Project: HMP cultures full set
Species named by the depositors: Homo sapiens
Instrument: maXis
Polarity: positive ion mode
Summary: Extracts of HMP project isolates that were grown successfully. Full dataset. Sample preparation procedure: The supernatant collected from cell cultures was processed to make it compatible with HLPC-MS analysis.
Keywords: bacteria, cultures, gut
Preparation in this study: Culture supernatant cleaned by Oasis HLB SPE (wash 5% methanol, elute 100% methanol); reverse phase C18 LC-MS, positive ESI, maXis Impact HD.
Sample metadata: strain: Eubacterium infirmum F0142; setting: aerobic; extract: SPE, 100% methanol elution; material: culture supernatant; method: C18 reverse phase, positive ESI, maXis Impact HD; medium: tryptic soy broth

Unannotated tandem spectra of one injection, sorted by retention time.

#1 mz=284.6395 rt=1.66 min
|| m/e || RA ||
|| 110.0642 || 100 ||
|| 193.0567 || 63 ||
|| 126.0489 || 58 ||
|| 227.1115 || 54 ||
|| 137.0681 || 42 ||
|| 166.0643 || 41 ||
|| 144.0571 || 39 ||
|| 86.0893 || 33 ||
|| 96.0371 || 30 ||
|| 98.0541 || 30 ||
|| 208.1010 || 26 ||
|| 127.0500 || 26 ||
|| 84.0342 || 24 ||
|| 107.0461 || 20 ||
|| 231.0750 || 19 ||
|| 169.1072 || 18 ||
|| 136.0322 || 17 ||
|| 135.1120 || 16 ||

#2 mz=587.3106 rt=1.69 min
|| m/e || RA ||
|| 587.3110 || 100 ||
|| 217.1171 || 79 ||
|| 509.7206 || 45 ||
|| 218.1172 || 35 ||
|| 84.0739 || 24 ||
|| 585.2867 || 19 ||
|| 154.0445 || 18 ||
|| 527.7788 || 17 ||
|| 167.0059 || 16 ||
|| 373.1726 || 16 ||
|| 127.0336 || 16 ||
|| 85.0756 || 14 ||
|| 147.1091 || 14 ||
|| 130.0462 || 13 ||
|| 526.7801 || 13 ||
|| 86.0894 || 13 ||
|| 102.0452 || 13 ||
|| 528.2792 || 13 ||

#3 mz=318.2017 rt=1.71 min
|| m/e || RA ||
|| 173.1248 || 100 ||
|| 86.0890 || 48 ||
|| 148.0579 || 25 ||
|| 201.1200 || 23 ||
|| 174.1295 || 14 ||
|| 142.0809 || 14 ||
|| 102.0500 || 14 ||
|| 171.1480 || 13 ||
|| 199.1402 || 12 ||
|| 286.1668 || 8 ||
|| 231.1737 || 8 ||
|| 118.0799 || 8 ||
|| 217.1523 || 8 ||
|| 128.0998 || 8 ||
|| 84.0759 || 7 ||
|| 129.0969 || 7 ||
|| 170.0710 || 6 ||
|| 173.0902 || 6 ||

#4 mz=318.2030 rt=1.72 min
|| m/e || RA ||
|| 173.1257 || 100 ||
|| 86.0889 || 57 ||
|| 201.1214 || 39 ||
|| 148.0571 || 35 ||
|| 171.1458 || 29 ||
|| 199.1421 || 27 ||
|| 142.0816 || 24 ||
|| 84.0376 || 23 ||
|| 244.1618 || 14 ||
|| 102.0462 || 11 ||
|| 116.0633 || 11 ||
|| 130.0468 || 10 ||
|| 173.0972 || 9 ||
|| 84.0766 || 9 ||
|| 136.0721 || 8 ||
|| 199.1801 || 8 ||
|| 244.1277 || 8 ||
|| 174.1287 || 7 ||

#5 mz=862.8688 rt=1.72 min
|| m/e || RA ||
|| 274.0888 || 100 ||
|| 292.1007 || 49 ||
|| 777.4026 || 33 ||
|| 197.0415 || 16 ||
|| 121.0214 || 16 ||
|| 275.0935 || 16 ||
|| 143.1138 || 14 ||
|| 213.1204 || 13 ||
|| 167.0311 || 12 ||
|| 171.1063 || 12 ||
|| 256.0792 || 12 ||
|| 470.2319 || 12 ||
|| 186.0700 || 11 ||
|| 282.1069 || 11 ||
|| 179.0315 || 11 ||
|| 126.0494 || 11 ||
|| 452.2224 || 8 ||
|| 778.4049 || 8 ||

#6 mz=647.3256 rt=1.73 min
|| m/e || RA ||
|| 647.3298 || 100 ||
|| 243.1304 || 86 ||
|| 413.2411 || 86 ||
|| 314.1705 || 76 ||
|| 215.1316 || 40 ||
|| 542.2792 || 28 ||
|| 235.0909 || 25 ||
|| 385.2358 || 20 ||
|| 429.1951 || 20 ||
|| 217.0755 || 19 ||
|| 385.2567 || 19 ||
|| 86.0900 || 19 ||
|| 441.2013 || 18 ||
|| 216.1351 || 15 ||
|| 405.2242 || 13 ||
|| 244.1299 || 13 ||
|| 201.0831 || 12 ||
|| 323.1482 || 12 ||

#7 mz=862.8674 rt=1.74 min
|| m/e || RA ||
|| 274.0931 || 100 ||
|| 777.3983 || 40 ||
|| 292.1065 || 25 ||
|| 167.0305 || 18 ||
|| 171.1083 || 14 ||
|| 143.1148 || 14 ||
|| 778.4022 || 12 ||
|| 275.0909 || 12 ||
|| 197.0432 || 9 ||
|| 300.1066 || 9 ||
|| 232.0807 || 8 ||
|| 151.0334 || 8 ||
|| 173.1257 || 7 ||
|| 214.0676 || 7 ||
|| 123.0366 || 6 ||
|| 179.0290 || 6 ||
|| 196.0587 || 6 ||
|| 245.1155 || 6 ||

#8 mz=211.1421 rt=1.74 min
|| m/e || RA ||
|| 211.1430 || 100 ||
|| 114.0875 || 13 ||
|| 86.0892 || 8 ||
|| 98.0524 || 5 ||
|| 129.0947 || 5 ||
|| 155.1461 || 4 ||
|| 162.0166 || 4 ||
|| 193.0960 || 3 ||
|| 168.9431 || 3 ||
|| 115.0915 || 3 ||
|| 109.0676 || 3 ||
|| 183.1297 || 3 ||
|| 198.9511 || 2 ||
|| 154.0622 || 2 ||
|| 168.1252 || 2 ||

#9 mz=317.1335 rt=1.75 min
|| m/e || RA ||
|| 173.1261 || 100 ||
|| 86.0898 || 85 ||
|| 199.1804 || 50 ||
|| 136.0722 || 45 ||
|| 142.0829 || 41 ||
|| 148.0565 || 36 ||
|| 244.1307 || 33 ||
|| 116.0648 || 25 ||
|| 286.1669 || 23 ||
|| 84.0741 || 23 ||
|| 171.1438 || 21 ||
|| 244.1650 || 20 ||
|| 130.0454 || 19 ||
|| 102.0485 || 19 ||
|| 227.0984 || 18 ||
|| 84.0361 || 17 ||
|| 201.1184 || 15 ||
|| 174.1306 || 15 ||

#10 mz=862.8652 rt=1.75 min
|| m/e || RA ||
|| 274.0886 || 100 ||
|| 292.1022 || 54 ||
|| 121.0237 || 22 ||
|| 777.3950 || 21 ||
|| 300.1140 || 18 ||
|| 204.0836 || 16 ||
|| 778.4052 || 16 ||
|| 300.1613 || 14 ||
|| 196.0628 || 13 ||
|| 167.0320 || 12 ||
|| 275.0956 || 11 ||
|| 166.0467 || 10 ||
|| 199.0665 || 10 ||
|| 779.4120 || 10 ||
|| 171.0699 || 9 ||
|| 168.0358 || 9 ||
|| 122.0272 || 9 ||
|| 155.1138 || 9 ||

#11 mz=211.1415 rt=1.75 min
|| m/e || RA ||
|| 211.1436 || 100 ||
|| 183.1445 || 10 ||
|| 87.0976 || 8 ||
|| 86.0869 || 8 ||
|| 154.0655 || 8 ||
|| 116.0682 || 7 ||
|| 172.9974 || 7 ||
|| 189.0793 || 7 ||
|| 122.0945 || 7 ||
|| 82.0661 || 6 ||
|| 194.1122 || 6 ||
|| 84.9536 || 6 ||
|| 156.0807 || 6 ||
|| 195.0923 || 5 ||
|| 191.9934 || 5 ||
|| 155.1500 || 5 ||
|| 138.0664 || 5 ||
|| 138.1163 || 5 ||

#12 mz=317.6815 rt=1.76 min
|| m/e || RA ||
|| 148.0556 || 100 ||
|| 136.0705 || 88 ||
|| 86.0890 || 47 ||
|| 244.1283 || 46 ||
|| 173.1255 || 41 ||
|| 142.0820 || 38 ||
|| 129.0975 || 34 ||
|| 286.1657 || 34 ||
|| 201.1222 || 28 ||
|| 102.0487 || 28 ||
|| 199.1778 || 26 ||
|| 227.0991 || 25 ||
|| 84.0735 || 22 ||
|| 130.0433 || 21 ||
|| 84.0369 || 21 ||
|| 147.0699 || 18 ||
|| 292.1664 || 17 ||
|| 116.0664 || 17 ||

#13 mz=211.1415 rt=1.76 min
|| m/e || RA ||
|| 211.1411 || 100 ||
|| 183.1478 || 9 ||
|| 138.1210 || 7 ||
|| 180.0344 || 5 ||
|| 153.0628 || 4 ||
|| 86.0916 || 4 ||
|| 116.0835 || 4 ||
|| 136.0707 || 4 ||
|| 107.9698 || 4 ||
|| 116.0647 || 4 ||
|| 163.9822 || 4 ||
|| 84.9510 || 3 ||
|| 154.0693 || 3 ||
|| 84.0364 || 3 ||
|| 149.9381 || 2 ||
|| 98.0518 || 2 ||

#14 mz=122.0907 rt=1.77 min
|| m/e || RA ||
|| 105.0649 || 100 ||
|| 122.0915 || 24 ||
|| 106.0662 || 10 ||
|| 105.0395 || 3 ||
|| 79.0464 || 3 ||

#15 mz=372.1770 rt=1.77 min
|| m/e || RA ||
|| 148.0545 || 100 ||
|| 197.1238 || 89 ||
|| 86.0902 || 88 ||
|| 84.0363 || 50 ||
|| 102.0495 || 40 ||
|| 199.1781 || 33 ||
|| 227.1721 || 30 ||
|| 261.1433 || 20 ||
|| 110.0636 || 19 ||
|| 155.0793 || 18 ||
|| 198.1312 || 17 ||
|| 242.0921 || 15 ||
|| 262.1519 || 15 ||
|| 276.0563 || 15 ||
|| 197.1627 || 13 ||
|| 121.0730 || 12 ||
|| 128.0654 || 11 ||
|| 270.1125 || 11 ||

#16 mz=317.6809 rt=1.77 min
|| m/e || RA ||
|| 136.0704 || 100 ||
|| 244.1267 || 49 ||
|| 129.0964 || 47 ||
|| 292.1644 || 28 ||
|| 148.0543 || 27 ||
|| 102.0487 || 26 ||
|| 227.1010 || 26 ||
|| 84.0360 || 20 ||
|| 130.0440 || 20 ||
|| 286.1660 || 19 ||
|| 147.0712 || 17 ||
|| 86.0887 || 16 ||
|| 84.0731 || 14 ||
|| 159.1100 || 14 ||
|| 91.0478 || 13 ||
|| 116.0646 || 11 ||
|| 173.1234 || 11 ||
|| 142.0829 || 11 ||

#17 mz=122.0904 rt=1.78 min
|| m/e || RA ||
|| 105.0638 || 100 ||
|| 122.0915 || 36 ||
|| 106.0654 || 12 ||
|| 79.0477 || 7 ||
|| 99.9390 || 5 ||
|| 104.0574 || 5 ||
|| 96.0389 || 4 ||
|| 103.0611 || 4 ||
|| 80.0427 || 4 ||

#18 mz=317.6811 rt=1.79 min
|| m/e || RA ||
|| 136.0707 || 100 ||
|| 244.1271 || 63 ||
|| 129.0971 || 44 ||
|| 130.0444 || 23 ||
|| 227.1007 || 21 ||
|| 84.0360 || 19 ||
|| 147.0705 || 18 ||
|| 292.1646 || 17 ||
|| 102.0488 || 16 ||
|| 159.1095 || 15 ||
|| 286.1638 || 13 ||
|| 84.0728 || 13 ||
|| 119.0437 || 13 ||
|| 256.1659 || 13 ||
|| 148.0558 || 13 ||
|| 245.1284 || 11 ||
|| 142.0813 || 11 ||
|| 295.1705 || 9 ||

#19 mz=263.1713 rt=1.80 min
|| m/e || RA ||
|| 116.0647 || 100 ||
|| 120.0764 || 66 ||
|| 157.1296 || 63 ||
|| 245.0912 || 61 ||
|| 86.0875 || 45 ||
|| 244.1612 || 30 ||
|| 130.0607 || 28 ||
|| 203.0766 || 20 ||
|| 175.0819 || 16 ||
|| 251.0760 || 16 ||
|| 88.0953 || 13 ||
|| 242.0621 || 13 ||
|| 91.0480 || 12 ||
|| 240.9936 || 12 ||
|| 249.0715 || 12 ||
|| 223.0349 || 11 ||
|| 138.1317 || 11 ||
|| 156.0617 || 11 ||

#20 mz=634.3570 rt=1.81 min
|| m/e || RA ||
|| 244.1278 || 100 ||
|| 634.3597 || 83 ||
|| 129.0947 || 40 ||
|| 391.2368 || 26 ||
|| 136.0719 || 23 ||
|| 292.1649 || 18 ||
|| 147.0706 || 17 ||
|| 343.1931 || 16 ||
|| 84.0732 || 11 ||
|| 256.1557 || 10 ||
|| 130.0459 || 8 ||
|| 245.1314 || 7 ||
|| 373.2223 || 6 ||
|| 227.1031 || 5 ||
|| 119.0431 || 5 ||
|| 181.1370 || 5 ||
|| 111.0941 || 5 ||
|| 216.0837 || 5 ||

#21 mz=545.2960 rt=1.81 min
|| m/e || RA ||
|| 244.1273 || 100 ||
|| 345.1758 || 18 ||
|| 86.0892 || 16 ||
|| 130.0460 || 13 ||
|| 543.2641 || 12 ||
|| 187.0724 || 12 ||
|| 147.0732 || 12 ||
|| 245.1284 || 11 ||
|| 300.1477 || 10 ||
|| 227.1014 || 9 ||
|| 357.2111 || 8 ||
|| 141.0586 || 8 ||
|| 545.2931 || 7 ||
|| 173.1290 || 7 ||
|| 399.2267 || 6 ||
|| 213.1618 || 5 ||
|| 229.1072 || 5 ||
|| 284.1465 || 5 ||

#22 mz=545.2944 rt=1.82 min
|| m/e || RA ||
|| 244.1261 || 100 ||
|| 300.1534 || 59 ||
|| 86.0889 || 44 ||
|| 247.1247 || 32 ||
|| 399.2218 || 20 ||
|| 245.1188 || 14 ||
|| 147.0706 || 12 ||
|| 215.1363 || 11 ||
|| 543.2859 || 11 ||
|| 227.1000 || 11 ||
|| 345.1743 || 10 ||
|| 298.1763 || 9 ||
|| 159.0707 || 9 ||
|| 302.1454 || 9 ||
|| 545.2924 || 8 ||
|| 187.0682 || 8 ||
|| 102.0489 || 8 ||
|| 213.1522 || 8 ||

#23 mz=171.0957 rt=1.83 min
|| m/e || RA ||
|| 171.0952 || 100 ||
|| 148.0165 || 13 ||
|| 146.0287 || 11 ||
|| 168.0116 || 9 ||
|| 81.0633 || 8 ||
|| 85.0530 || 8 ||
|| 143.9919 || 8 ||
|| 124.9951 || 7 ||
|| 129.9996 || 7 ||
|| 150.0127 || 5 ||

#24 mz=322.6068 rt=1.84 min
|| m/e || RA ||
|| 86.0894 || 100 ||
|| 317.1046 || 36 ||
|| 158.0090 || 21 ||
|| 281.0843 || 20 ||
|| 292.0763 || 18 ||
|| 299.0869 || 17 ||
|| 136.0753 || 16 ||
|| 301.0955 || 16 ||
|| 166.0541 || 15 ||
|| 176.0311 || 14 ||
|| 220.0724 || 13 ||
|| 223.0041 || 13 ||
|| 270.0787 || 13 ||
|| 286.0151 || 13 ||
|| 86.0307 || 12 ||
|| 98.0896 || 11 ||
|| 109.0061 || 11 ||
|| 167.9979 || 11 ||

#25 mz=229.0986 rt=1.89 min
|| m/e || RA ||
|| 181.0938 || 100 ||
|| 229.0976 || 58 ||
|| 125.0652 || 34 ||
|| 182.0991 || 10 ||
|| 86.0888 || 9 ||
|| 153.0985 || 7 ||
|| 212.0382 || 5 ||
|| 153.0650 || 5 ||
|| 82.0532 || 4 ||
|| 130.0436 || 4 ||
|| 126.0680 || 4 ||
|| 158.0228 || 3 ||
|| 104.0507 || 3 ||
|| 113.0900 || 3 ||
|| 183.1482 || 3 ||
|| 212.0617 || 3 ||
|| 196.0057 || 3 ||
|| 159.9690 || 3 ||

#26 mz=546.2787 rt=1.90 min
|| m/e || RA ||
|| 86.0887 || 100 ||
|| 300.1546 || 95 ||
|| 247.1251 || 54 ||
|| 159.0721 || 31 ||
|| 187.0675 || 27 ||
|| 399.2244 || 27 ||
|| 272.1624 || 23 ||
|| 102.0477 || 19 ||
|| 360.2096 || 14 ||
|| 371.2237 || 13 ||
|| 213.1534 || 13 ||
|| 84.0355 || 12 ||
|| 301.1546 || 10 ||
|| 400.2274 || 9 ||
|| 248.1326 || 9 ||
|| 546.2731 || 9 ||
|| 528.2593 || 9 ||
|| 160.0722 || 8 ||

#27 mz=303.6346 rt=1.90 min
|| m/e || RA ||
|| 157.1302 || 100 ||
|| 86.0884 || 49 ||
|| 185.1233 || 40 ||
|| 203.0973 || 21 ||
|| 185.0907 || 16 ||
|| 130.0576 || 13 ||
|| 232.0965 || 13 ||
|| 84.0388 || 12 ||
|| 102.0512 || 12 ||
|| 169.1202 || 12 ||
|| 201.0867 || 11 ||
|| 231.0889 || 10 ||
|| 132.0971 || 9 ||
|| 158.1320 || 9 ||
|| 215.0860 || 9 ||
|| 296.1099 || 9 ||
|| 285.0531 || 8 ||
|| 224.0884 || 8 ||

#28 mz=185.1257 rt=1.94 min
|| m/e || RA ||
|| 185.1254 || 100 ||
|| 86.0888 || 63 ||
|| 157.1306 || 29 ||
|| 112.1023 || 12 ||
|| 114.0868 || 8 ||
|| 135.9473 || 5 ||
|| 161.0692 || 5 ||
|| 158.1403 || 4 ||
|| 101.0515 || 4 ||
|| 124.1067 || 4 ||
|| 129.1077 || 4 ||
|| 139.1278 || 4 ||
|| 140.1003 || 4 ||
|| 128.9531 || 3 ||
|| 86.8713 || 3 ||
|| 94.0236 || 3 ||
|| 156.1149 || 3 ||
|| 161.9608 || 2 ||

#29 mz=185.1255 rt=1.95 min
|| m/e || RA ||
|| 185.1256 || 100 ||
|| 86.0875 || 41 ||
|| 157.1293 || 13 ||
|| 140.0997 || 13 ||
|| 157.9344 || 6 ||
|| 161.0641 || 6 ||
|| 128.0510 || 5 ||
|| 143.9919 || 5 ||
|| 114.0670 || 4 ||
|| 167.0655 || 4 ||
|| 175.9928 || 4 ||
|| 99.9595 || 4 ||
|| 112.1041 || 4 ||
|| 161.9632 || 4 ||
|| 115.0755 || 3 ||
|| 148.9543 || 3 ||

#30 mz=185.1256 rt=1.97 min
|| m/e || RA ||
|| 185.1250 || 100 ||
|| 86.0898 || 36 ||
|| 112.1074 || 10 ||
|| 116.0647 || 8 ||
|| 160.9716 || 8 ||
|| 129.0613 || 7 ||
|| 156.0960 || 6 ||
|| 86.0183 || 6 ||
|| 161.9615 || 6 ||
|| 87.0906 || 6 ||

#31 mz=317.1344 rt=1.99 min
|| m/e || RA ||
|| 142.0820 || 100 ||
|| 148.0553 || 86 ||
|| 84.0371 || 32 ||
|| 130.0421 || 27 ||
|| 102.0485 || 26 ||
|| 286.1628 || 26 ||
|| 86.0892 || 26 ||
|| 173.1216 || 16 ||
|| 130.0573 || 15 ||
|| 201.1220 || 14 ||
|| 110.0659 || 13 ||
|| 129.1000 || 13 ||
|| 143.1152 || 11 ||
|| 227.1204 || 11 ||
|| 102.0318 || 10 ||
|| 298.1905 || 9 ||
|| 143.0833 || 8 ||
|| 244.1618 || 8 ||

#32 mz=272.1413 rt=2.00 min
|| m/e || RA ||
|| 84.0357 || 100 ||
|| 86.0896 || 81 ||
|| 143.1126 || 51 ||
|| 115.0817 || 44 ||
|| 102.0468 || 34 ||
|| 130.0444 || 33 ||
|| 241.0782 || 25 ||
|| 211.1377 || 22 ||
|| 269.1665 || 20 ||
|| 228.1259 || 17 ||
|| 259.0632 || 17 ||
|| 86.0509 || 16 ||
|| 141.0620 || 16 ||
|| 142.9573 || 14 ||
|| 226.1123 || 13 ||
|| 260.0758 || 12 ||
|| 183.0130 || 12 ||
|| 239.8256 || 11 ||

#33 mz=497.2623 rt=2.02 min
|| m/e || RA ||
|| 230.1076 || 100 ||
|| 155.0741 || 14 ||
|| 127.0784 || 11 ||
|| 497.2633 || 11 ||
|| 231.1104 || 10 ||
|| 268.1587 || 5 ||
|| 240.1616 || 4 ||
|| 213.0766 || 3 ||
|| 133.0523 || 2 ||
|| 365.2132 || 2 ||

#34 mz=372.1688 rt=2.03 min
|| m/e || RA ||
|| 197.1213 || 100 ||
|| 148.0522 || 84 ||
|| 84.0353 || 60 ||
|| 86.0870 || 35 ||
|| 102.0464 || 25 ||
|| 225.1152 || 23 ||
|| 130.0423 || 18 ||
|| 149.0628 || 13 ||
|| 133.0539 || 13 ||
|| 84.0771 || 11 ||
|| 298.0762 || 11 ||
|| 252.1309 || 11 ||
|| 261.1432 || 10 ||
|| 198.1268 || 10 ||
|| 227.1154 || 10 ||
|| 372.1647 || 9 ||
|| 115.0806 || 9 ||
|| 347.1555 || 9 ||

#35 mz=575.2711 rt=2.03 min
|| m/e || RA ||
|| 575.2716 || 100 ||
|| 213.1181 || 42 ||
|| 428.2018 || 41 ||
|| 245.1228 || 40 ||
|| 331.1533 || 40 ||
|| 120.0719 || 39 ||
|| 217.1225 || 36 ||
|| 216.0878 || 24 ||
|| 216.1190 || 20 ||
|| 429.2129 || 18 ||
|| 86.0860 || 17 ||
|| 470.2232 || 15 ||
|| 572.2838 || 11 ||
|| 147.0708 || 11 ||
|| 244.1246 || 11 ||
|| 314.1232 || 11 ||
|| 101.0626 || 11 ||
|| 519.2675 || 11 ||

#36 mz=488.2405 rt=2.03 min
|| m/e || RA ||
|| 488.2431 || 100 ||
|| 244.1237 || 88 ||
|| 245.1226 || 84 ||
|| 341.1751 || 78 ||
|| 120.0722 || 73 ||
|| 147.0649 || 38 ||
|| 86.0877 || 36 ||
|| 217.1258 || 34 ||
|| 130.0394 || 27 ||
|| 84.0342 || 26 ||
|| 243.1273 || 22 ||
|| 129.0921 || 20 ||
|| 98.0510 || 20 ||
|| 342.1859 || 20 ||
|| 261.1367 || 19 ||
|| 227.0743 || 17 ||
|| 167.0728 || 16 ||
|| 133.0510 || 15 ||

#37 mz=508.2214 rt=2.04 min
|| m/e || RA ||
|| 508.2228 || 100 ||
|| 110.0584 || 32 ||
|| 227.1024 || 13 ||
|| 86.0840 || 10 ||
|| 391.1842 || 9 ||
|| 419.1839 || 8 ||
|| 111.0608 || 4 ||
|| 420.1836 || 3 ||
|| 392.1841 || 3 ||
|| 209.0865 || 2 ||
|| 314.1520 || 2 ||
|| 169.0514 || 2 ||
|| 279.1192 || 2 ||
|| 181.0926 || 2 ||
|| 437.1878 || 2 ||
|| 83.0483 || 1 ||
|| 438.1989 || 1 ||
|| 329.1609 || 1 ||

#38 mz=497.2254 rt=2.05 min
|| m/e || RA ||
|| 230.0901 || 100 ||
|| 155.0627 || 12 ||
|| 497.2255 || 12 ||
|| 231.0925 || 11 ||
|| 127.0691 || 10 ||
|| 268.1396 || 5 ||
|| 240.1467 || 5 ||
|| 86.0811 || 3 ||
|| 213.0648 || 2 ||
|| 343.1673 || 2 ||

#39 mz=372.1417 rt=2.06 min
|| m/e || RA ||
|| 148.0419 || 100 ||
|| 197.1073 || 88 ||
|| 86.0808 || 52 ||
|| 84.0288 || 44 ||
|| 102.0386 || 38 ||
|| 225.1008 || 29 ||
|| 130.0314 || 11 ||
|| 261.1182 || 10 ||
|| 198.1101 || 8 ||
|| 116.0561 || 5 ||
|| 129.0470 || 5 ||
|| 119.0234 || 5 ||
|| 136.0585 || 4 ||
|| 133.0421 || 4 ||
|| 188.0803 || 4 ||
|| 240.0704 || 4 ||
|| 147.0555 || 4 ||
|| 322.1339 || 4 ||

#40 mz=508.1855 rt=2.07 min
|| m/e || RA ||
|| 508.1862 || 100 ||
|| 110.0506 || 25 ||
|| 227.0825 || 14 ||
|| 419.1501 || 10 ||
|| 391.1589 || 7 ||
|| 86.0776 || 5 ||
|| 490.1774 || 2 ||
|| 420.1508 || 2 ||
|| 437.1549 || 2 ||
|| 209.0737 || 2 ||
|| 228.0867 || 2 ||
|| 111.0532 || 1 ||
|| 392.1594 || 1 ||
|| 93.0259 || 1 ||
|| 83.0414 || 1 ||
|| 181.0812 || 1 ||
|| 340.1548 || 1 ||
|| 156.0520 || 1 ||

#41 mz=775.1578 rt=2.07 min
|| m/e || RA ||
|| 775.1571 || 100 ||
|| 677.1932 || 42 ||
|| 254.0783 || 22 ||
|| 658.0935 || 20 ||
|| 264.0614 || 17 ||
|| 431.1039 || 15 ||
|| 282.0710 || 12 ||
|| 678.1974 || 12 ||
|| 233.0636 || 12 ||
|| 171.0495 || 11 ||
|| 104.0323 || 11 ||
|| 181.0339 || 10 ||
|| 330.0681 || 10 ||
|| 560.1252 || 9 ||
|| 153.0419 || 9 ||
|| 261.0555 || 8 ||
|| 659.0975 || 7 ||
|| 188.0451 || 6 ||

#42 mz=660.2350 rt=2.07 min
|| m/e || RA ||
|| 660.2347 || 100 ||
|| 657.2437 || 19 ||
|| 133.0369 || 16 ||
|| 391.0941 || 15 ||
|| 244.0584 || 14 ||
|| 513.1996 || 14 ||
|| 259.0563 || 11 ||
|| 86.0774 || 10 ||
|| 171.0865 || 9 ||
|| 276.0829 || 8 ||
|| 490.1505 || 7 ||
|| 278.0880 || 7 ||
|| 147.0515 || 6 ||
|| 130.0279 || 6 ||
|| 157.0720 || 6 ||
|| 258.0753 || 6 ||
|| 658.2440 || 5 ||
|| 374.0742 || 5 ||

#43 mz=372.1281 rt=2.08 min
|| m/e || RA ||
|| 148.0364 || 100 ||
|| 197.1023 || 96 ||
|| 86.0773 || 49 ||
|| 102.0358 || 47 ||
|| 84.0255 || 41 ||
|| 130.0273 || 30 ||
|| 225.0934 || 19 ||
|| 261.1065 || 13 ||
|| 185.1025 || 12 ||
|| 320.1342 || 12 ||
|| 120.0442 || 11 ||
|| 372.1264 || 11 ||
|| 141.0410 || 8 ||
|| 256.1071 || 8 ||
|| 171.0863 || 8 ||
|| 129.0811 || 8 ||
|| 113.0498 || 7 ||
|| 120.0591 || 7 ||

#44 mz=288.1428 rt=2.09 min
|| m/e || RA ||
|| 86.0743 || 100 ||
|| 129.0751 || 31 ||
|| 175.0752 || 26 ||
|| 171.0803 || 18 ||
|| 118.0597 || 11 ||
|| 87.0771 || 10 ||
|| 143.0902 || 8 ||
|| 288.1427 || 7 ||
|| 157.0686 || 7 ||
|| 132.0754 || 3 ||
|| 172.0845 || 3 ||
|| 120.0554 || 3 ||
|| 116.0439 || 3 ||
|| 176.0740 || 2 ||
|| 84.0228 || 2 ||
|| 130.0767 || 2 ||

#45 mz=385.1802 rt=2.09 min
|| m/e || RA ||
|| 286.1276 || 100 ||
|| 385.1797 || 85 ||
|| 197.0924 || 39 ||
|| 183.1161 || 28 ||
|| 189.0882 || 18 ||
|| 169.1028 || 17 ||
|| 211.1076 || 16 ||
|| 86.0743 || 13 ||
|| 287.1294 || 13 ||
|| 310.1605 || 7 ||
|| 186.0896 || 5 ||
|| 284.0779 || 4 ||
|| 184.1192 || 4 ||
|| 102.0288 || 3 ||
|| 183.0823 || 3 ||
|| 104.0297 || 3 ||
|| 215.0944 || 2 ||
|| 126.0300 || 2 ||

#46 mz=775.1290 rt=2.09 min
|| m/e || RA ||
|| 775.1286 || 100 ||
|| 677.1693 || 35 ||
|| 254.0692 || 28 ||
|| 658.0674 || 26 ||
|| 171.0441 || 19 ||
|| 264.0510 || 18 ||
|| 104.0280 || 17 ||
|| 188.0394 || 16 ||
|| 678.1666 || 15 ||
|| 233.0540 || 14 ||
|| 282.0594 || 13 ||
|| 238.0393 || 13 ||
|| 560.1155 || 11 ||
|| 229.0748 || 11 ||
|| 153.0372 || 10 ||
|| 659.1593 || 10 ||
|| 183.0792 || 10 ||
|| 659.0754 || 10 ||

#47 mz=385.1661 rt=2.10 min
|| m/e || RA ||
|| 286.1171 || 100 ||
|| 385.1664 || 69 ||
|| 197.0857 || 40 ||
|| 183.1088 || 21 ||
|| 169.0949 || 19 ||
|| 211.0989 || 17 ||
|| 310.1487 || 12 ||
|| 287.1186 || 11 ||
|| 86.0707 || 11 ||
|| 189.0811 || 10 ||
|| 198.0863 || 4 ||
|| 110.0444 || 3 ||
|| 186.0825 || 3 ||
|| 184.1105 || 3 ||
|| 284.0638 || 2 ||

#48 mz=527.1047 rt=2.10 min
|| m/e || RA ||
|| 201.0810 || 100 ||
|| 429.1461 || 90 ||
|| 527.1006 || 64 ||
|| 229.0714 || 46 ||
|| 299.0389 || 43 ||
|| 203.0584 || 37 ||
|| 266.0967 || 34 ||
|| 183.0731 || 31 ||
|| 312.0895 || 27 ||
|| 428.0560 || 24 ||
|| 330.1000 || 22 ||
|| 396.0352 || 20 ||
|| 84.0201 || 18 ||
|| 430.1505 || 18 ||
|| 126.0238 || 17 ||
|| 298.0765 || 14 ||
|| 411.1401 || 13 ||
|| 155.0815 || 12 ||

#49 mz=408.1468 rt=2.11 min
|| m/e || RA ||
|| 213.0785 || 100 ||
|| 129.0709 || 20 ||
|| 201.0801 || 12 ||
|| 214.0816 || 9 ||
|| 217.0710 || 9 ||
|| 116.0424 || 9 ||
|| 171.1111 || 8 ||
|| 86.0702 || 8 ||
|| 345.1425 || 6 ||
|| 229.0662 || 6 ||
|| 84.0568 || 5 ||
|| 199.0983 || 5 ||
|| 102.0281 || 4 ||
|| 230.0881 || 4 ||
|| 358.0435 || 4 ||
|| 84.0214 || 3 ||
|| 136.0423 || 3 ||
|| 237.0392 || 3 ||

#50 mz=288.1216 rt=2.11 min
|| m/e || RA ||
|| 86.0681 || 100 ||
|| 175.0624 || 27 ||
|| 171.0683 || 24 ||
|| 118.0520 || 9 ||
|| 288.1215 || 9 ||
|| 129.0659 || 6 ||
|| 87.0708 || 6 ||
|| 143.0786 || 5 ||
|| 172.0709 || 2 ||
|| 176.0651 || 2 ||

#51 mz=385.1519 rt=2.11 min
|| m/e || RA ||
|| 286.1057 || 100 ||
|| 385.1530 || 60 ||
|| 197.0785 || 32 ||
|| 183.1020 || 25 ||
|| 169.0899 || 18 ||
|| 211.0909 || 16 ||
|| 287.1097 || 14 ||
|| 86.0674 || 12 ||
|| 310.1365 || 12 ||
|| 189.0755 || 11 ||
|| 311.1372 || 3 ||
|| 198.0856 || 3 ||
|| 98.0280 || 3 ||
|| 288.1149 || 2 ||
|| 169.0557 || 2 ||
|| 212.0957 || 2 ||

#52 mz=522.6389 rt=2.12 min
|| m/e || RA ||
|| 332.0652 || 100 ||
|| 86.0678 || 86 ||
|| 129.0659 || 40 ||
|| 84.0526 || 26 ||
|| 148.0207 || 25 ||
|| 235.0347 || 25 ||
|| 242.0899 || 20 ||
|| 522.6376 || 19 ||
|| 240.0753 || 19 ||
|| 472.1272 || 19 ||
|| 333.0687 || 18 ||
|| 185.0451 || 16 ||
|| 131.0815 || 14 ||
|| 356.1021 || 14 ||
|| 84.0160 || 13 ||
|| 102.0237 || 13 ||
|| 239.0907 || 12 ||
|| 157.0554 || 11 ||

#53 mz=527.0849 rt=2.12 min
|| m/e || RA ||
|| 201.0721 || 100 ||
|| 429.1306 || 89 ||
|| 203.0516 || 83 ||
|| 86.0686 || 71 ||
|| 527.0848 || 65 ||
|| 288.1208 || 59 ||
|| 229.0600 || 42 ||
|| 299.0261 || 33 ||
|| 312.0824 || 31 ||
|| 84.0163 || 29 ||
|| 183.0648 || 28 ||
|| 126.0193 || 22 ||
|| 102.0244 || 20 ||
|| 330.0842 || 20 ||
|| 168.0207 || 19 ||
|| 266.0852 || 18 ||
|| 138.0160 || 16 ||
|| 129.0665 || 16 ||

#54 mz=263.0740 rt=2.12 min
|| m/e || RA ||
|| 120.0463 || 100 ||
|| 116.0365 || 45 ||
|| 121.0496 || 20 ||
|| 263.0735 || 18 ||
|| 86.0669 || 9 ||
|| 98.9554 || 8 ||
|| 85.0495 || 4 ||
|| 193.0872 || 4 ||
|| 84.0237 || 4 ||
|| 129.0637 || 4 ||
|| 200.0594 || 3 ||
|| 164.0415 || 3 ||
|| 202.8306 || 3 ||
|| 119.0389 || 3 ||
|| 188.0138 || 3 ||
|| 101.0743 || 3 ||
|| 246.0535 || 3 ||
|| 143.9318 || 3 ||

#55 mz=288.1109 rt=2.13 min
|| m/e || RA ||
|| 86.0649 || 100 ||
|| 175.0559 || 27 ||
|| 171.0620 || 23 ||
|| 288.1100 || 9 ||
|| 118.0476 || 7 ||
|| 143.0740 || 6 ||
|| 87.0678 || 6 ||
|| 129.0607 || 4 ||

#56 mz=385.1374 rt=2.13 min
|| m/e || RA ||
|| 286.0957 || 100 ||
|| 385.1376 || 50 ||
|| 197.0720 || 29 ||
|| 183.0947 || 21 ||
|| 169.0834 || 21 ||
|| 211.0826 || 19 ||
|| 229.0889 || 15 ||
|| 189.0673 || 11 ||
|| 287.0940 || 9 ||
|| 383.1177 || 8 ||
|| 86.0640 || 7 ||
|| 310.1279 || 6 ||
|| 198.0684 || 4 ||
|| 127.0441 || 4 ||
|| 156.0339 || 3 ||
|| 110.0337 || 3 ||
|| 212.0909 || 3 ||
|| 184.1008 || 3 ||

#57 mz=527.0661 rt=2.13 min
|| m/e || RA ||
|| 203.0429 || 100 ||
|| 86.0649 || 83 ||
|| 288.1114 || 65 ||
|| 129.0621 || 34 ||
|| 332.0498 || 26 ||
|| 168.0152 || 24 ||
|| 84.0136 || 23 ||
|| 429.1135 || 23 ||
|| 126.0139 || 22 ||
|| 201.0648 || 22 ||
|| 148.0150 || 18 ||
|| 333.0567 || 18 ||
|| 527.0621 || 17 ||
|| 183.0588 || 16 ||
|| 138.0104 || 15 ||
|| 239.0822 || 15 ||
|| 299.0185 || 14 ||
|| 175.0549 || 13 ||

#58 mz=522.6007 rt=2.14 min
|| m/e || RA ||
|| 332.0403 || 100 ||
|| 86.0616 || 65 ||
|| 148.0097 || 25 ||
|| 522.5997 || 23 ||
|| 242.0723 || 22 ||
|| 235.0146 || 18 ||
|| 129.0563 || 16 ||
|| 185.0314 || 14 ||
|| 131.0708 || 14 ||
|| 333.0428 || 14 ||
|| 472.0916 || 13 ||
|| 84.0470 || 12 ||
|| 513.5981 || 12 ||
|| 356.0739 || 11 ||
|| 514.0950 || 9 ||
|| 314.0368 || 8 ||
|| 240.0567 || 7 ||
|| 157.0446 || 7 ||

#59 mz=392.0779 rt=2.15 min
|| m/e || RA ||
|| 245.0360 || 100 ||
|| 84.0462 || 73 ||
|| 86.0618 || 64 ||
|| 217.0475 || 47 ||
|| 120.0391 || 39 ||
|| 129.0568 || 30 ||
|| 380.4055 || 19 ||
|| 199.0424 || 19 ||
|| 386.0793 || 17 ||
|| 173.0354 || 15 ||
|| 226.0464 || 14 ||
|| 244.0512 || 14 ||
|| 227.0273 || 13 ||
|| 215.0717 || 13 ||
|| 84.0114 || 11 ||
|| 218.0505 || 10 ||
|| 246.0402 || 8 ||
|| 244.0200 || 7 ||

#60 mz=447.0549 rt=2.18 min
|| m/e || RA ||
|| 447.0541 || 100 ||
|| 86.0554 || 53 ||
|| 342.0515 || 51 ||
|| 316.0632 || 51 ||
|| 229.0102 || 41 ||
|| 104.0059 || 31 ||
|| 183.0766 || 28 ||
|| 366.0585 || 18 ||
|| 211.0602 || 17 ||
|| 396.0626 || 15 ||
|| 432.0678 || 15 ||
|| 181.0221 || 13 ||
|| 219.0448 || 12 ||
|| 129.0474 || 11 ||
|| 201.0317 || 11 ||
|| 317.0667 || 10 ||
|| 84.0042 || 10 ||
|| 414.0625 || 8 ||

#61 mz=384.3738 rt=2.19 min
|| m/e || RA ||
|| 110.0183 || 100 ||
|| 363.0240 || 72 ||
|| 155.0220 || 35 ||
|| 266.0119 || 32 ||
|| 217.0247 || 31 ||
|| 315.0193 || 28 ||
|| 84.0008 || 25 ||
|| 101.0210 || 23 ||
|| 248.9904 || 17 ||
|| 259.0228 || 17 ||
|| 235.0166 || 15 ||
|| 86.0526 || 13 ||
|| 296.0332 || 13 ||
|| 183.0679 || 12 ||
|| 270.6995 || 11 ||
|| 314.0356 || 11 ||
|| 237.0221 || 10 ||
|| 207.0314 || 9 ||

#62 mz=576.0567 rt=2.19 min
|| m/e || RA ||
|| 314.0369 || 100 ||
|| 576.0549 || 53 ||
|| 217.0247 || 32 ||
|| 110.0185 || 32 ||
|| 266.0118 || 30 ||
|| 155.0232 || 21 ||
|| 235.0169 || 18 ||
|| 315.0391 || 18 ||
|| 331.0217 || 18 ||
|| 428.0333 || 17 ||
|| 245.0231 || 16 ||
|| 363.0229 || 15 ||
|| 420.0421 || 14 ||
|| 468.0464 || 11 ||
|| 213.0311 || 10 ||
|| 207.0333 || 10 ||
|| 573.0720 || 9 ||
|| 120.0240 || 9 ||

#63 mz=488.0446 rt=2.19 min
|| m/e || RA ||
|| 488.0443 || 100 ||
|| 244.0223 || 67 ||
|| 341.0372 || 52 ||
|| 245.0238 || 48 ||
|| 217.0355 || 32 ||
|| 120.0232 || 30 ||
|| 147.0096 || 24 ||
|| 86.0520 || 20 ||
|| 342.0388 || 20 ||
|| 183.0672 || 14 ||
|| 316.0515 || 14 ||
|| 216.0293 || 14 ||
|| 129.9876 || 12 ||
|| 84.0003 || 10 ||
|| 246.0275 || 10 ||
|| 211.0531 || 9 ||
|| 357.0594 || 9 ||
|| 104.0029 || 8 ||

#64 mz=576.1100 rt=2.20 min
|| m/e || RA ||
|| 314.0665 || 100 ||
|| 576.1084 || 58 ||
|| 217.0439 || 36 ||
|| 110.0284 || 33 ||
|| 266.0346 || 31 ||
|| 155.0367 || 26 ||
|| 235.0391 || 20 ||
|| 315.0676 || 20 ||
|| 420.0829 || 17 ||
|| 245.0447 || 15 ||
|| 331.0532 || 15 ||
|| 363.0559 || 14 ||
|| 468.0915 || 14 ||
|| 428.0706 || 13 ||
|| 120.0352 || 11 ||
|| 101.0304 || 7 ||
|| 500.0718 || 7 ||
|| 249.0138 || 7 ||

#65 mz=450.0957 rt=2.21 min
|| m/e || RA ||
|| 366.0796 || 100 ||
|| 378.0783 || 55 ||
|| 396.0817 || 50 ||
|| 230.0607 || 40 ||
|| 432.0930 || 32 ||
|| 86.0593 || 18 ||
|| 164.0499 || 18 ||
|| 253.0352 || 18 ||
|| 379.0811 || 14 ||
|| 414.0881 || 11 ||
|| 261.0301 || 11 ||
|| 367.0821 || 10 ||
|| 212.0532 || 9 ||
|| 288.0952 || 9 ||
|| 450.0954 || 8 ||
|| 118.0408 || 8 ||
|| 221.0495 || 7 ||
|| 397.0874 || 6 ||

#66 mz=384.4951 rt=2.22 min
|| m/e || RA ||
|| 244.1373 || 100 ||
|| 363.1383 || 67 ||
|| 110.0531 || 50 ||
|| 167.0592 || 40 ||
|| 217.0946 || 37 ||
|| 315.1174 || 32 ||
|| 259.0447 || 31 ||
|| 196.0361 || 30 ||
|| 195.0518 || 28 ||
|| 84.0275 || 27 ||
|| 266.0942 || 26 ||
|| 155.0715 || 24 ||
|| 296.1257 || 19 ||
|| 101.0535 || 17 ||
|| 245.1403 || 15 ||
|| 314.1355 || 15 ||
|| 86.0796 || 15 ||
|| 147.0926 || 14 ||

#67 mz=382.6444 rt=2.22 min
|| m/e || RA ||
|| 244.1373 || 100 ||
|| 110.0527 || 84 ||
|| 363.1361 || 55 ||
|| 167.0600 || 47 ||
|| 196.0358 || 40 ||
|| 155.0716 || 38 ||
|| 84.0276 || 36 ||
|| 259.0438 || 31 ||
|| 266.0933 || 30 ||
|| 217.1005 || 30 ||
|| 195.0528 || 28 ||
|| 84.0634 || 28 ||
|| 102.0373 || 25 ||
|| 315.1170 || 25 ||
|| 101.0538 || 22 ||
|| 259.1045 || 21 ||
|| 86.0791 || 21 ||
|| 147.0914 || 20 ||

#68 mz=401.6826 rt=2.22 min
|| m/e || RA ||
|| 244.1012 || 100 ||
|| 136.0545 || 54 ||
|| 84.0636 || 42 ||
|| 86.0800 || 38 ||
|| 129.0830 || 28 ||
|| 299.1745 || 23 ||
|| 147.0527 || 21 ||
|| 130.0309 || 18 ||
|| 217.0915 || 17 ||
|| 227.0753 || 15 ||
|| 261.0929 || 12 ||
|| 396.2130 || 12 ||
|| 233.1005 || 11 ||
|| 84.0281 || 11 ||
|| 245.1065 || 10 ||
|| 91.0383 || 9 ||
|| 197.1071 || 9 ||
|| 181.1112 || 8 ||

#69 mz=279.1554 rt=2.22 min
|| m/e || RA ||
|| 116.0523 || 100 ||
|| 129.0826 || 96 ||
|| 84.0636 || 37 ||
|| 230.1237 || 25 ||
|| 86.0790 || 23 ||
|| 84.0279 || 10 ||
|| 117.0561 || 10 ||
|| 212.1116 || 8 ||
|| 231.1247 || 8 ||
|| 210.1354 || 7 ||
|| 110.0522 || 6 ||
|| 185.1431 || 6 ||
|| 270.1532 || 5 ||
|| 155.0635 || 5 ||
|| 143.0965 || 5 ||
|| 85.0659 || 5 ||
|| 130.0647 || 5 ||
|| 141.0838 || 5 ||

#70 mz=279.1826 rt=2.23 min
|| m/e || RA ||
|| 116.0634 || 100 ||
|| 129.0949 || 75 ||
|| 84.0720 || 46 ||
|| 230.1468 || 34 ||
|| 86.0878 || 33 ||
|| 256.1628 || 13 ||
|| 215.1347 || 12 ||
|| 208.1562 || 10 ||
|| 130.0941 || 9 ||
|| 85.0741 || 9 ||
|| 84.0347 || 7 ||
|| 117.0662 || 7 ||
|| 212.1356 || 6 ||
|| 243.1311 || 5 ||
|| 136.0707 || 5 ||
|| 196.1313 || 5 ||
|| 226.1474 || 5 ||
|| 185.1180 || 5 ||

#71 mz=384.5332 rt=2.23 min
|| m/e || RA ||
|| 110.0638 || 100 ||
|| 244.1617 || 94 ||
|| 363.1757 || 73 ||
|| 84.0361 || 49 ||
|| 217.1171 || 45 ||
|| 266.1210 || 40 ||
|| 195.0710 || 37 ||
|| 315.1493 || 35 ||
|| 155.0873 || 33 ||
|| 167.0765 || 32 ||
|| 341.6775 || 32 ||
|| 102.0466 || 28 ||
|| 363.6744 || 27 ||
|| 86.0877 || 26 ||
|| 196.0558 || 24 ||
|| 259.0703 || 23 ||
|| 259.1325 || 19 ||
|| 296.1565 || 19 ||

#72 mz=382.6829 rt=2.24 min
|| m/e || RA ||
|| 244.1614 || 100 ||
|| 110.0637 || 95 ||
|| 363.1732 || 69 ||
|| 84.0361 || 55 ||
|| 86.0881 || 54 ||
|| 167.0748 || 47 ||
|| 217.1160 || 41 ||
|| 266.1200 || 39 ||
|| 341.6788 || 39 ||
|| 315.1476 || 38 ||
|| 363.6783 || 36 ||
|| 101.0642 || 30 ||
|| 102.0472 || 30 ||
|| 196.0560 || 30 ||
|| 155.0860 || 30 ||
|| 195.0722 || 29 ||
|| 259.0711 || 27 ||
|| 259.1313 || 25 ||

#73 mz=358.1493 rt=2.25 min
|| m/e || RA ||
|| 86.0861 || 100 ||
|| 132.0928 || 63 ||
|| 227.0564 || 18 ||
|| 247.1204 || 17 ||
|| 84.0337 || 17 ||
|| 181.0524 || 13 ||
|| 88.0284 || 11 ||
|| 294.1352 || 8 ||
|| 199.0618 || 7 ||
|| 201.1130 || 7 ||
|| 139.0450 || 6 ||
|| 87.0897 || 6 ||
|| 242.1401 || 5 ||
|| 228.1225 || 5 ||
|| 116.0615 || 5 ||
|| 148.0494 || 4 ||
|| 84.0713 || 4 ||
|| 187.1008 || 4 ||

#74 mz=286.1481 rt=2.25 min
|| m/e || RA ||
|| 86.0866 || 100 ||
|| 215.1291 || 51 ||
|| 120.0710 || 43 ||
|| 84.0341 || 38 ||
|| 110.0626 || 33 ||
|| 197.1198 || 26 ||
|| 84.0703 || 24 ||
|| 243.1228 || 22 ||
|| 244.1198 || 20 ||
|| 129.0923 || 19 ||
|| 88.0277 || 18 ||
|| 133.0540 || 16 ||
|| 230.1073 || 16 ||
|| 217.1265 || 15 ||
|| 213.0788 || 13 ||
|| 115.0720 || 13 ||
|| 212.0742 || 11 ||
|| 217.0821 || 11 ||
